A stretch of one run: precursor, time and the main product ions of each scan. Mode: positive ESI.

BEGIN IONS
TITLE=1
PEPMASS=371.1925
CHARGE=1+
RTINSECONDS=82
54.9370 38
62.0775 33
70.0654 58
71.0464 32
76.0074 37
81.0337 43
84.0807 48
118.0863 37
136.0393 39
146.0927 45
156.1380 95
216.7529 41
243.7718 53
246.2247 43
303.9384 46
371.1928 999
END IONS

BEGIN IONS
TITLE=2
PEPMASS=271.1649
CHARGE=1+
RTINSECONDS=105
70.0654 23
72.0809 55
84.9597 83
86.0960 24
94.0649 29
100.0757 37
120.0685 27
126.0551 28
126.0914 21
126.9721 27
136.0758 69
144.1020 38
154.0861 68
167.0563 72
167.1131 27
174.9000 36
192.9106 57
196.9482 25
197.8353 27
220.9055 39
226.1076 25
231.0649 30
235.7905 25
237.0752 40
243.0796 53
248.8998 63
271.1649 999
END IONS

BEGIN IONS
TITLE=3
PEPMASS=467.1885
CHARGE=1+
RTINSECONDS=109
56.9263 54
81.0371 61
84.0809 62
100.8756 64
125.0237 72
173.9020 65
246.9083 73
287.1257 110
383.3652 70
385.1168 70
426.3240 61
446.5123 74
447.3376 67
453.4714 68
467.1884 999
END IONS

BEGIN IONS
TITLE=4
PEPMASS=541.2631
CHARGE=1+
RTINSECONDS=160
70.0655 141
72.0810 98
81.0337 91
83.0493 79
84.0809 47
85.0286 51
86.0965 155
100.0757 89
102.0554 55
109.0286 76
110.0715 75
111.0443 79
116.0706 94
120.0810 67
137.0237 58
137.0603 62
139.0391 67
143.8649 44
148.0612 43
161.0598 73
180.1023 52
180.1599 49
290.9038 49
350.1016 50
410.4751 57
477.9234 53
524.2840 58
541.2633 999
END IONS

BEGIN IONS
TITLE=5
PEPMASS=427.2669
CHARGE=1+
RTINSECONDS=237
69.0703 45
81.0700 52
93.0699 33
95.0854 56
97.0649 32
105.0700 29
107.0854 36
121.0649 34
125.0965 34
127.0756 37
131.0856 29
136.1126 56
137.0602 58
149.0962 37
151.0752 31
161.0962 45
175.0761 30
185.1797 30
197.1333 28
209.1176 30
280.7004 29
295.0717 33
301.1555 34
303.1709 38
329.2485 34
357.2067 36
423.4216 28
427.2667 999
END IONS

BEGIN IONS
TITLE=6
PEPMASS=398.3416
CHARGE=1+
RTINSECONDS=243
98.0963 9
398.3415 999
END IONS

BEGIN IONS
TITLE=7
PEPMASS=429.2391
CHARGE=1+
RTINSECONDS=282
63.0301 54
91.8889 98
93.0699 55
95.0855 102
107.0851 52
109.1013 72
121.1016 59
133.0647 78
145.1015 59
151.0754 73
159.0470 54
185.0598 68
189.1280 59
213.1418 54
256.1935 53
367.2222 62
413.2658 65
429.2397 999
END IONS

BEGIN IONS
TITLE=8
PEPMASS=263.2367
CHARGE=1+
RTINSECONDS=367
55.0548 314
67.0546 525
81.0701 920
83.0855 371
86.0966 577
93.0699 571
95.0856 715
109.1015 553
112.0757 414
112.9631 404
128.9538 999
133.1015 661
151.9751 342
183.0071 370
198.0237 343
198.0502 347
216.8611 374
244.2904 372
245.2266 866
263.2367 877
END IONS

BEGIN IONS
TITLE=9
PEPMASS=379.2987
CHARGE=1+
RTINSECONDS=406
57.0704 24
57.8901 23
69.0703 29
71.0858 28
89.0597 43
90.9766 119
94.0268 22
97.0648 26
98.9842 999
107.9670 51
133.0858 25
158.9643 27
179.0760 29
184.8892 140
185.8892 35
188.1239 23
193.9366 23
207.2641 21
215.7897 23
223.0948 25
242.8472 35
300.9479 27
317.1632 26
356.0515 22
357.0610 28
END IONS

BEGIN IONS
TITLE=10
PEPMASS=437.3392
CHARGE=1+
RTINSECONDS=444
55.9134 51
65.9394 56
89.0596 103
91.8876 61
99.0441 72
111.0334 63
123.0417 58
133.0862 104
137.8271 59
139.0750 60
217.1033 65
225.8162 61
261.7259 77
280.7794 79
317.2910 63
437.3392 999
END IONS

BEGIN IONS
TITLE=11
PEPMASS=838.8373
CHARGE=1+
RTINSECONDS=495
90.9766 449
158.9641 581
226.9514 999
227.9554 51
294.9384 39
362.9260 116
430.9137 59
END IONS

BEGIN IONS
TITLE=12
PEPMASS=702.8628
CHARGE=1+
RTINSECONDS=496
90.9766 471
158.9641 508
226.9514 999
227.9552 57
294.9386 57
362.9262 85
END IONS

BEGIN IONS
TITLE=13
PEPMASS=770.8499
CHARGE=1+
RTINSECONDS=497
57.9391 23
61.0798 24
69.9713 23
90.9766 331
91.8883 134
158.9640 537
191.9947 31
226.9514 999
362.9262 155
507.7855 46
508.8498 36
528.8222 32
612.1036 40
736.6230 37
END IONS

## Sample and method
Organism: Homo sapiens
Mass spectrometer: Q Exactive
Clinical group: schizophrenia
Method: positive mode, Q Exactive
Material: stool
Project: Schizophrenia and aging study
Keywords: Metabolomics, Stool, LC/MS
